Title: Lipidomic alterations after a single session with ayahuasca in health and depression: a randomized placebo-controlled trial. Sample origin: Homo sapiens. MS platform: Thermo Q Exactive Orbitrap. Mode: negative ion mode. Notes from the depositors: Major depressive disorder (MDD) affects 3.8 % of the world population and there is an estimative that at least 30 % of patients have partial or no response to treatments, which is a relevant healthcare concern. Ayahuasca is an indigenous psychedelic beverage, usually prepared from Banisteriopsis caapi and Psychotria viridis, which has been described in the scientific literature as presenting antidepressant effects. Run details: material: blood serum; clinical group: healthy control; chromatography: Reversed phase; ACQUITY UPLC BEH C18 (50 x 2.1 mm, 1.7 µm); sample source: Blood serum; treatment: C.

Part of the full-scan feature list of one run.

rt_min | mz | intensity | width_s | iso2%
8.63 | 202.9972 | 1.1e5 | 9 | -
8.63 | 516.2830 | 1.0e5 | 5 | -
8.64 | 156.0050 | 1.3e5 | 15 | -
8.65 | 910.5529 | 2.6e5 | 4 | -
8.65 | 605.2502 | 1.8e5 | 9 | -
8.65 | 285.2072 | 1.6e5 | 13 | -
8.65 | 411.3486 | 1.5e5 | 48 | -
8.65 | 163.0400 | 8.9e4 | 4 | -
8.66 | 545.2842 | 3.8e5 | 30 | -
8.66 | 423.3843 | 3.0e5 | 34 | -
8.66 | 361.1871 | 2.1e5 | 12 | -
8.66 | 259.1551 | 1.7e5 | 9 | -
8.66 | 423.3074 | 1.7e5 | 3 | -
8.66 | 174.9924 | 1.1e5 | 10 | -
8.67 | 517.3014 | 1.7e5 | 8 | -
8.67 | 194.9887 | 1.5e5 | 7 | -
8.67 | 200.1738 | 1.4e5 | 13 | -
8.67 | 766.2882 | 1.4e5 | 7 | -
8.67 | 192.1394 | 1.2e5 | 4 | -
8.69 | 909.5506 | 3.7e5 | 4 | -
8.69 | 839.5744 | 2.2e5 | 12 | -
8.69 | 675.5417 | 1.8e5 | 11 | -
8.69 | 187.1339 | 1.4e5 | 6 | -
8.70 | 445.2575 | 5.4e5 | 44 | -
8.70 | 101.0608 | 1.7e5 | 18 | -
8.70 | 155.1076 | 1.5e5 | 9 | -
8.70 | 199.1340 | 1.5e5 | 11 | -
8.70 | 376.2961 | 1.1e5 | 5 | -
8.71 | 484.2649 | 3.7e5 | 39 | -
8.71 | 217.0129 | 3.5e5 | 28 | -
8.71 | 604.2526 | 3.5e5 | 10 | -
8.71 | 141.0112 | 3.1e5 | 12 | -
8.71 | 396.9310 | 2.9e5 | 97 | -
8.71 | 116.3283 | 2.9e5 | 58 | -
8.71 | 495.3439 | 2.6e5 | 6 | -
8.71 | 621.2620 | 2.3e5 | 43 | -
8.71 | 156.9441 | 2.2e5 | 17 | -
8.71 | 637.3055 | 2.1e5 | 9 | -
8.71 | 731.4778 | 2.0e5 | 28 | -
8.71 | 126.9050 | 1.8e5 | 54 | -
8.71 | 358.9455 | 1.7e5 | 15 | -
8.71 | 116.5792 | 1.6e5 | 45 | -
8.71 | 503.2857 | 1.4e5 | 7 | -
8.72 | 640.2661 | 3.4e5 | 12 | -
8.72 | 691.5601 | 3.1e5 | 15 | -
8.72 | 497.3159 | 3.1e5 | 31 | -
8.72 | 354.0141 | 2.3e5 | 20 | -
8.72 | 815.5632 | 2.2e5 | 18 | -
8.72 | 431.2280 | 1.8e5 | 42 | -
8.72 | 847.6243 | 1.8e5 | 10 | -
8.72 | 441.0178 | 1.7e5 | 9 | -
8.72 | 802.2650 | 1.7e5 | 9 | -
8.72 | 364.9857 | 1.6e5 | 14 | -
8.72 | 301.1657 | 1.6e5 | 17 | -
8.72 | 243.1603 | 1.5e5 | 9 | -
8.72 | 227.1653 | 1.5e5 | 6 | -
8.74 | 585.3313 | 5.1e5 | 57 | -
8.74 | 542.3005 | 4.2e5 | 21 | -
8.74 | 602.3102 | 4.1e5 | 12 | -
8.74 | 377.0035 | 2.4e5 | 39 | -
8.74 | 270.2522 | 2.2e5 | 31 | -
8.74 | 302.9990 | 2.1e5 | 23 | -
8.74 | 629.3393 | 1.9e5 | 12 | -
8.74 | 178.1237 | 1.5e5 | 7 | -
8.74 | 229.0450 | 1.4e5 | 9 | -
8.74 | 301.0108 | 1.4e5 | 17 | -
8.74 | 283.1916 | 1.4e5 | 4 | -
8.74 | 289.1290 | 1.3e5 | 4 | -
8.75 | 531.2850 | 4.9e5 | 40 | -
8.75 | 304.9642 | 2.9e5 | 52 | -
8.75 | 329.1606 | 2.0e5 | 17 | -
8.75 | 449.0989 | 1.9e5 | 17 | -
8.75 | 345.1557 | 1.9e5 | 14 | -
8.75 | 479.3059 | 1.8e5 | 4 | -
8.75 | 227.1291 | 1.7e5 | 15 | -
8.75 | 485.2137 | 1.4e5 | 9 | -
8.75 | 315.1810 | 1.1e5 | 8 | -
8.76 | 521.2775 | 3.3e5 | 28 | -
8.76 | 417.3408 | 3.0e5 | 38 | -
8.76 | 363.0425 | 2.3e5 | 8 | -
8.76 | 140.9725 | 1.8e5 | 23 | -
8.76 | 267.2328 | 1.7e5 | 8 | -
8.76 | 241.1447 | 1.6e5 | 7 | -
8.76 | 203.9825 | 1.2e5 | 7 | -
8.76 | 200.9452 | 1.2e5 | 6 | -
8.76 | 303.1452 | 1.1e5 | 8 | -
8.77 | 465.0409 | 5.4e5 | 19 | -
8.77 | 671.2966 | 4.2e5 | 5 | -
8.77 | 454.2916 | 4.1e5 | 16 | -
8.77 | 369.3012 | 2.6e5 | 11 | -
8.77 | 563.2827 | 2.3e5 | 12 | -
8.77 | 642.2633 | 2.2e5 | 7 | -
8.77 | 221.0667 | 1.8e5 | 12 | -
8.77 | 669.2576 | 1.7e5 | 15 | -
8.77 | 633.4939 | 1.6e5 | 5 | -
8.77 | 551.3429 | 1.6e5 | 9 | -
8.77 | 134.8653 | 1.5e5 | 24 | -
8.77 | 915.5995 | 1.4e5 | 4 | -
8.77 | 765.3416 | 1.3e5 | 5 | -
8.77 | 466.5694 | 1.2e5 | 7 | -
8.78 | 509.3529 | 4.0e5 | 11 | -
8.78 | 814.5608 | 3.2e5 | 14 | -
8.78 | 397.3519 | 3.2e5 | 7 | -
8.78 | 215.0100 | 2.8e5 | 31 | -
8.78 | 445.2675 | 2.7e5 | 9 | -
8.78 | 299.1499 | 1.9e5 | 29 | -
8.78 | 331.1765 | 1.6e5 | 17 | -
8.78 | 343.1760 | 1.6e5 | 12 | -
8.78 | 392.9048 | 1.5e5 | 6 | -
8.80 | 553.2429 | 4.0e5 | 5 | -
8.80 | 580.2615 | 2.8e5 | 4 | -
8.80 | 418.9137 | 2.6e5 | 15 | -
8.80 | 603.3075 | 2.2e5 | 8 | -
8.80 | 331.1400 | 1.8e5 | 43 | -
8.80 | 401.2188 | 1.7e5 | 15 | -
8.80 | 227.1653 | 1.6e5 | 20 | -
8.80 | 116.4532 | 1.5e5 | 51 | -
8.81 | 137.0275 | 5.0e5 | 14 | -
8.81 | 515.2816 | 3.9e5 | 15 | -
8.81 | 681.3017 | 2.5e5 | 13 | -
8.81 | 434.9329 | 2.3e5 | 35 | -
8.81 | 801.2638 | 2.0e5 | 12 | -
8.81 | 619.3252 | 1.7e5 | 10 | -
8.81 | 186.1134 | 1.6e5 | 5 | -
8.81 | 375.2028 | 1.5e5 | 9 | -
8.82 | 375.2936 | 5.0e5 | 40 | -
8.82 | 297.2800 | 3.5e5 | 11 | -
8.82 | 855.5913 | 2.7e5 | 7 | -
8.82 | 647.5115 | 2.2e5 | 5 | -
8.82 | 686.5692 | 2.1e5 | 10 | -
8.82 | 116.2039 | 1.8e5 | 63 | -
8.82 | 285.2072 | 1.7e5 | 6 | -
8.82 | 387.3300 | 1.4e5 | 5 | -
8.82 | 361.1866 | 1.4e5 | 7 | -
8.83 | 480.3252 | 4.9e5 | 44 | -
8.83 | 313.1653 | 2.8e5 | 47 | -
8.83 | 625.2871 | 2.3e5 | 20 | -
8.83 | 396.9834 | 2.1e5 | 23 | -
8.83 | 365.0319 | 2.0e5 | 34 | -
8.83 | 387.2032 | 2.0e5 | 12 | -
8.83 | 911.5655 | 1.7e5 | 5 | -
8.83 | 162.0196 | 1.7e5 | 31 | -
8.83 | 819.5957 | 1.5e5 | 5 | -
8.83 | 225.1134 | 1.5e5 | 5 | -
8.83 | 259.1187 | 1.3e5 | 4 | -
8.83 | 178.0953 | 1.2e5 | 6 | -
8.84 | 548.3139 | 3.3e5 | 50 | -
8.84 | 235.9535 | 1.9e5 | 14 | -
8.84 | 168.0196 | 1.9e5 | 31 | -
8.84 | 224.9929 | 1.5e5 | 10 | -
8.86 | 463.3283 | 2.6e5 | 7 | -
8.86 | 408.2862 | 2.0e5 | 7 | -
8.86 | 562.2872 | 1.9e5 | 4 | -
8.86 | 280.9744 | 1.2e5 | 7 | -
8.87 | 285.2708 | 2.0e5 | 19 | -
8.87 | 441.0191 | 1.5e5 | 7 | -
8.87 | 457.9985 | 1.3e5 | 6 | -
8.88 | 476.9854 | 2.0e5 | 14 | -
8.88 | 241.1447 | 1.8e5 | 35 | -
8.89 | 465.5666 | 4.1e5 | 12 | -
8.89 | 522.2385 | 2.3e5 | 25 | -
8.89 | 387.2750 | 1.5e5 | 6 | -
8.89 | 390.9148 | 1.5e5 | 7 | -
8.89 | 913.5569 | 1.5e5 | 6 | -
8.89 | 448.2912 | 1.2e5 | 4 | -
8.91 | 637.3055 | 2.4e5 | 30 | -
8.91 | 465.2442 | 2.2e5 | 4 | -
8.91 | 126.9050 | 1.8e5 | 18 | -
8.92 | 269.2123 | 3.5e5 | 40 | -
8.92 | 234.1579 | 2.6e5 | 18 | -
8.92 | 434.8605 | 1.9e5 | 14 | -
8.92 | 156.9440 | 1.3e5 | 4 | -
8.93 | 407.2825 | 5.2e5 | 50 | -
8.93 | 325.3112 | 3.7e5 | 42 | -
8.93 | 676.2922 | 2.9e5 | 31 | -
8.93 | 525.3094 | 2.7e5 | 57 | -
8.93 | 519.3492 | 2.6e5 | 17 | -
8.93 | 621.2080 | 2.3e5 | 41 | -
8.93 | 378.0592 | 2.1e5 | 24 | -
8.93 | 425.3644 | 2.1e5 | 26 | -
8.93 | 209.0042 | 1.8e5 | 7 | -
8.93 | 141.0619 | 1.7e5 | 17 | -
8.93 | 517.2802 | 1.5e5 | 7 | -
8.93 | 149.0095 | 1.4e5 | 5 | -
8.93 | 717.4618 | 1.4e5 | 6 | -
8.93 | 695.2471 | 1.4e5 | 4 | -
8.94 | 697.3270 | 4.7e5 | 30 | -
8.94 | 412.9513 | 2.0e5 | 6 | -
8.94 | 687.5416 | 1.7e5 | 6 | -
8.94 | 300.0812 | 1.4e5 | 5 | -
8.94 | 173.1184 | 1.3e5 | 7 | -
8.95 | 508.4806 | 2.2e5 | 20 | -
8.95 | 603.3065 | 2.2e5 | 35 | -
8.95 | 271.2280 | 1.7e5 | 7 | -
8.95 | 510.3542 | 1.6e5 | 39 | -
8.95 | 200.1738 | 1.2e5 | 4 | -
8.97 | 616.2720 | 3.5e5 | 10 | -
8.97 | 693.3015 | 3.0e5 | 7 | -
8.97 | 465.0291 | 2.8e5 | 6 | -
8.97 | 544.2309 | 2.7e5 | 13 | -
